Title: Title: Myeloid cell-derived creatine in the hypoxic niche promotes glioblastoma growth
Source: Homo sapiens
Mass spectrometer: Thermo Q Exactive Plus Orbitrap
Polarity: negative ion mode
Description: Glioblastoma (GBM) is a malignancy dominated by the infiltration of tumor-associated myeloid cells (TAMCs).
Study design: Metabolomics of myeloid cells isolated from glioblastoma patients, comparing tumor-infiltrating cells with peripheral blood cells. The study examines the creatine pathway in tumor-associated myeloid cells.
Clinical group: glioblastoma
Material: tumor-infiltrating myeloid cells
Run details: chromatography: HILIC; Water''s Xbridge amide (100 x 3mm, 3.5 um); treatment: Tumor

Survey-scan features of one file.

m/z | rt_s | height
138.056 | 782 | 2.0e4
248.023 | 784 | 7.2e4
330.902 | 784 | 4.6e4
270.935 | 784 | 3.9e4
144.030 | 784 | 2.8e4
119.026 | 786 | 4.4e4
268.879 | 786 | 2.0e4
316.904 | 786 | 1.8e4
213.150 | 786 | 1.7e4
87.020 | 786 | 1.6e4
368.836 | 788 | 7.6e4
84.009 | 788 | 5.5e4
198.976 | 788 | 4.3e4
299.006 | 788 | 2.2e4
314.981 | 788 | 1.9e4
175.098 | 788 | 1.7e4
466.813 | 790 | 5.8e4
488.795 | 790 | 5.4e4
173.009 | 790 | 3.7e4
159.066 | 790 | 3.3e4
109.004 | 790 | 3.0e4
238.981 | 790 | 3.0e4
87.045 | 790 | 2.5e4
592.780 | 790 | 2.5e4
297.153 | 790 | 2.2e4
101.035 | 790 | 2.0e4
112.040 | 792 | 1.3e5
148.044 | 792 | 8.5e4
99.009 | 792 | 3.4e4
196.037 | 792 | 2.7e4
426.795 | 792 | 2.4e4
120.012 | 792 | 2.1e4
119.172 | 794 | 7.4e4
118.023 | 794 | 2.5e4
111.009 | 796 | 1.0e5
252.906 | 796 | 3.3e4
130.042 | 796 | 2.7e4
221.061 | 796 | 2.1e4
143.992 | 796 | 1.6e4
110.899 | 798 | 2.4e4
125.043 | 798 | 2.3e4
141.062 | 798 | 2.1e4
259.023 | 800 | 5.1e4
311.169 | 800 | 4.5e4
126.056 | 800 | 3.8e4
140.986 | 800 | 3.2e4
144.046 | 800 | 2.7e4
504.768 | 800 | 2.0e4
91.031 | 804 | 6.3e4
290.861 | 804 | 4.0e4
119.081 | 804 | 3.8e4
138.971 | 804 | 3.3e4
89.028 | 804 | 3.0e4
123.902 | 804 | 2.6e4
119.054 | 804 | 2.3e4
174.989 | 806 | 7.3e4
145.014 | 806 | 5.5e4
194.906 | 806 | 5.3e4
96.995 | 806 | 4.0e4
262.953 | 806 | 3.8e4
193.023 | 806 | 3.7e4
134.018 | 806 | 3.6e4
87.020 | 806 | 2.6e4
118.970 | 808 | 9.3e4
155.009 | 808 | 3.4e4
99.009 | 808 | 2.5e4
146.046 | 810 | 5.3e4
118.989 | 810 | 3.9e4
195.033 | 810 | 3.4e4
129.019 | 812 | 6.5e4
91.031 | 812 | 5.3e4
102.028 | 812 | 2.0e4
127.015 | 815 | 6.6e4
174.041 | 815 | 4.6e4
241.218 | 815 | 2.1e4
164.035 | 815 | 1.5e4
320.063 | 817 | 1.3e5
60.019 | 817 | 1.3e5
154.928 | 820 | 8.4e4
119.071 | 820 | 8.3e4
141.023 | 820 | 2.9e4
143.054 | 820 | 2.7e4
252.905 | 820 | 2.6e4
426.795 | 820 | 2.4e4
314.981 | 820 | 2.3e4
115.051 | 820 | 2.1e4
136.863 | 820 | 2.1e4
130.051 | 822 | 1.4e5
147.030 | 822 | 7.7e4
276.950 | 822 | 7.0e4
100.961 | 822 | 3.4e4
242.176 | 822 | 2.2e4
251.981 | 822 | 1.9e4
141.062 | 822 | 1.8e4
96.974 | 824 | 4.9e4
132.030 | 824 | 3.8e4
120.013 | 824 | 2.7e4
140.012 | 826 | 1.1e5
145.087 | 826 | 2.3e4
86.025 | 826 | 2.1e4
60.005 | 826 | 2.0e4
117.039 | 826 | 1.7e4
112.040 | 829 | 1.0e5
127.040 | 829 | 3.4e4
299.006 | 829 | 2.6e4
100.040 | 829 | 1.8e4
313.931 | 831 | 4.6e4
130.042 | 831 | 3.3e4
223.082 | 831 | 2.9e4
91.031 | 833 | 7.0e4
60.020 | 833 | 6.0e4
120.017 | 833 | 2.9e4
77.016 | 833 | 1.6e4
155.008 | 835 | 3.0e4
130.059 | 835 | 2.9e4
149.061 | 835 | 2.9e4
120.020 | 835 | 2.4e4
112.999 | 835 | 1.9e4
466.813 | 837 | 3.3e4
87.020 | 837 | 2.4e4
123.989 | 837 | 2.1e4
96.009 | 837 | 1.9e4
121.014 | 837 | 1.7e4
325.185 | 841 | 4.0e4
138.056 | 841 | 2.5e4
91.031 | 843 | 8.2e4
196.945 | 843 | 3.1e4
119.021 | 843 | 2.6e4
99.009 | 843 | 2.5e4
212.928 | 843 | 2.3e4
90.045 | 843 | 2.0e4
60.020 | 845 | 6.3e4
268.902 | 845 | 3.8e4
275.018 | 845 | 3.2e4
125.043 | 845 | 2.3e4
241.031 | 845 | 2.0e4
143.054 | 847 | 3.1e4
388.839 | 849 | 3.0e4
132.030 | 849 | 2.2e4
89.002 | 849 | 2.1e4
196.984 | 851 | 3.2e4
159.992 | 851 | 2.3e4
445.188 | 851 | 1.9e4
220.996 | 853 | 2.6e4
372.865 | 853 | 2.3e4
96.960 | 853 | 2.2e4
137.996 | 855 | 3.9e4
141.011 | 855 | 3.5e4
94.030 | 855 | 2.3e4
96.996 | 857 | 2.2e4
269.248 | 857 | 1.9e4
211.931 | 859 | 3.0e4
172.899 | 861 | 3.4e4
325.185 | 861 | 2.3e4
269.212 | 863 | 3.0e4
94.039 | 863 | 2.6e4
278.929 | 863 | 2.0e4
611.148 | 867 | 1.1e5
336.888 | 867 | 3.1e4
96.944 | 867 | 2.6e4
194.906 | 867 | 2.5e4
89.002 | 867 | 2.4e4
120.020 | 867 | 2.1e4
159.992 | 867 | 1.8e4
227.202 | 867 | 1.8e4
305.069 | 869 | 9.8e4
118.023 | 869 | 2.4e4
184.986 | 869 | 1.7e4
132.030 | 871 | 2.4e4
99.009 | 871 | 1.8e4
119.000 | 873 | 9.5e4
119.042 | 873 | 6.8e4
106.041 | 873 | 1.6e4
100.004 | 875 | 3.8e4
116.074 | 875 | 2.7e4
185.118 | 875 | 2.1e4
119.054 | 875 | 1.8e4
173.118 | 875 | 1.8e4
90.045 | 875 | 1.6e4
89.044 | 877 | 9.4e4
91.031 | 877 | 6.3e4
157.051 | 877 | 4.1e4
241.031 | 877 | 2.8e4
100.041 | 877 | 1.8e4
74.033 | 877 | 1.5e4
96.973 | 879 | 3.6e4
138.056 | 881 | 2.2e4
145.070 | 881 | 1.9e4
92.928 | 883 | 1.3e5
108.902 | 883 | 1.2e5
94.925 | 883 | 1.0e5
110.899 | 883 | 7.4e4
149.061 | 883 | 3.1e4
128.038 | 883 | 2.8e4
220.996 | 883 | 2.1e4
292.859 | 883 | 1.7e4
61.005 | 883 | 1.2e4
141.011 | 885 | 3.6e4
488.794 | 885 | 2.9e4
144.013 | 885 | 2.8e4
197.093 | 885 | 2.6e4
99.020 | 885 | 2.6e4
356.104 | 885 | 1.8e4
100.985 | 887 | 2.2e4
238.981 | 887 | 1.7e4
120.057 | 889 | 2.2e4
327.114 | 889 | 1.8e4
175.001 | 891 | 6.3e4
194.989 | 891 | 2.1e4
99.045 | 891 | 1.6e4
374.927 | 893 | 3.5e4
87.020 | 893 | 2.4e4
306.835 | 893 | 2.4e4
158.970 | 893 | 2.3e4
95.980 | 893 | 1.9e4
96.960 | 893 | 1.8e4
119.049 | 897 | 3.9e4
155.008 | 897 | 3.6e4
307.080 | 897 | 3.1e4
109.004 | 897 | 3.0e4
388.839 | 897 | 2.8e4
445.188 | 897 | 1.9e4
118.023 | 897 | 1.8e4
114.980 | 897 | 1.3e4
99.009 | 899 | 2.3e4
118.899 | 901 | 3.6e4
145.087 | 901 | 2.6e4
140.035 | 901 | 2.4e4
151.040 | 901 | 2.1e4
137.036 | 903 | 5.3e4
143.992 | 903 | 2.9e4
260.976 | 903 | 2.8e4
132.982 | 903 | 2.7e4
98.972 | 905 | 9.0e4
148.062 | 905 | 7.7e4
155.046 | 905 | 2.9e4
123.989 | 905 | 2.8e4
233.979 | 905 | 2.6e4
281.151 | 905 | 1.3e4
396.909 | 907 | 3.7e4
135.971 | 907 | 3.4e4
110.036 | 907 | 3.4e4
145.098 | 907 | 3.2e4
299.006 | 907 | 2.9e4
174.041 | 907 | 2.9e4
136.863 | 907 | 2.3e4
146.025 | 907 | 2.1e4
159.965 | 907 | 1.7e4
60.017 | 909 | 8.5e4
91.031 | 909 | 6.4e4
144.030 | 911 | 3.5e4
130.059 | 911 | 2.5e4
212.928 | 911 | 2.2e4
275.018 | 911 | 1.9e4
157.062 | 911 | 1.9e4
78.959 | 913 | 9.6e4
98.974 | 913 | 4.0e4
151.051 | 913 | 3.1e4
165.067 | 913 | 2.5e4
119.045 | 913 | 2.3e4
268.902 | 913 | 2.0e4
96.944 | 913 | 1.5e4
89.002 | 913 | 1.5e4
147.066 | 915 | 4.4e4
278.929 | 917 | 3.2e4
125.043 | 917 | 2.2e4
112.999 | 917 | 1.6e4
292.946 | 919 | 2.7e4
127.040 | 919 | 2.5e4
134.895 | 919 | 2.5e4
120.057 | 919 | 2.1e4
159.992 | 919 | 1.6e4
257.115 | 921 | 2.0e4
120.020 | 923 | 2.1e4
91.031 | 925 | 7.0e4
287.912 | 925 | 2.2e4
254.975 | 925 | 2.1e4
356.104 | 925 | 2.0e4
159.965 | 925 | 1.8e4
327.115 | 925 | 1.8e4
132.954 | 927 | 5.8e4
116.074 | 927 | 2.6e4
197.093 | 929 | 2.3e4
94.030 | 929 | 2.1e4
86.025 | 929 | 2.1e4
320.048 | 929 | 2.0e4
96.960 | 929 | 2.0e4
82.030 | 931 | 2.8e4
125.025 | 931 | 1.8e4
233.979 | 933 | 3.1e4
97.973 | 933 | 2.4e4
151.051 | 933 | 2.1e4
91.031 | 935 | 5.9e4
242.176 | 935 | 2.8e4
125.043 | 935 | 1.7e4
156.925 | 935 | 1.6e4
119.081 | 937 | 3.8e4
146.966 | 937 | 3.2e4
298.932 | 937 | 2.9e4
196.984 | 937 | 2.4e4
227.202 | 937 | 1.9e4
61.989 | 939 | 2.2e4
165.067 | 939 | 2.2e4
164.036 | 939 | 1.5e4
61.031 | 939 | 1.3e4
119.020 | 941 | 3.7e4
99.008 | 941 | 2.6e4
242.080 | 947 | 5.4e4
254.975 | 947 | 2.4e4
116.929 | 947 | 2.2e4
287.912 | 947 | 1.7e4
130.042 | 949 | 3.6e4
123.056 | 949 | 2.5e4
185.119 | 949 | 2.3e4
119.045 | 949 | 2.3e4
159.030 | 949 | 1.6e4
119.081 | 951 | 3.4e4
89.027 | 951 | 2.9e4
162.077 | 951 | 2.1e4
95.980 | 951 | 1.9e4
157.997 | 951 | 1.8e4
119.070 | 953 | 9.6e4
117.039 | 953 | 2.2e4
100.040 | 953 | 2.0e4
112.999 | 953 | 1.7e4
88.936 | 953 | 1.6e4
215.015 | 955 | 2.5e4
171.139 | 955 | 2.5e4
352.862 | 955 | 2.3e4
374.928 | 955 | 2.2e4
234.920 | 955 | 1.9e4
156.938 | 955 | 1.5e4
145.014 | 955 | 1.4e4
91.031 | 957 | 5.4e4
115.051 | 957 | 2.6e4
118.023 | 957 | 2.6e4
120.017 | 957 | 2.3e4
120.020 | 957 | 1.9e4
155.054 | 957 | 1.8e4
60.066 | 957 | 1.4e4
119.000 | 959 | 9.5e4
130.059 | 959 | 1.9e4
262.955 | 959 | 1.4e4
124.052 | 961 | 1.6e4
138.056 | 963 | 3.3e4
92.033 | 965 | 4.2e4
133.051 | 965 | 3.2e4
148.044 | 967 | 8.2e4
140.035 | 967 | 2.4e4
194.906 | 969 | 1.6e4
176.949 | 971 | 4.3e4
120.013 | 971 | 2.9e4
144.013 | 971 | 2.0e4
60.020 | 973 | 6.0e4
91.031 | 973 | 5.2e4
268.902 | 973 | 2.4e4
287.912 | 973 | 2.3e4
154.037 | 973 | 1.8e4
82.030 | 975 | 2.4e4
214.949 | 975 | 2.3e4
82.041 | 975 | 2.0e4
99.009 | 975 | 1.7e4
119.070 | 977 | 9.4e4
215.015 | 977 | 2.2e4
260.976 | 977 | 2.2e4
125.025 | 977 | 2.1e4
253.978 | 977 | 1.5e4
164.035 | 977 | 1.5e4
60.020 | 979 | 5.2e4
123.902 | 979 | 2.4e4
99.020 | 979 | 2.4e4
99.008 | 979 | 2.2e4
165.067 | 979 | 2.2e4
114.030 | 979 | 1.4e4
119.001 | 981 | 9.7e4
91.031 | 981 | 6.3e4
158.995 | 981 | 3.9e4
155.008 | 981 | 3.7e4
330.880 | 981 | 3.5e4
299.006 | 981 | 3.4e4
155.046 | 981 | 2.8e4
138.020 | 981 | 2.5e4
120.017 | 981 | 1.9e4
194.989 | 983 | 2.2e4
119.050 | 985 | 4.8e4
197.994 | 985 | 2.5e4
127.040 | 987 | 2.9e4
119.044 | 987 | 2.6e4
315.254 | 987 | 2.5e4
86.025 | 987 | 2.5e4
151.051 | 987 | 2.1e4
172.899 | 987 | 2.0e4
110.899 | 991 | 2.8e4
256.961 | 991 | 2.3e4
123.056 | 991 | 2.2e4
254.975 | 991 | 2.1e4
87.045 | 991 | 1.7e4
165.075 | 991 | 1.5e4
94.039 | 993 | 2.5e4
215.015 | 995 | 2.4e4
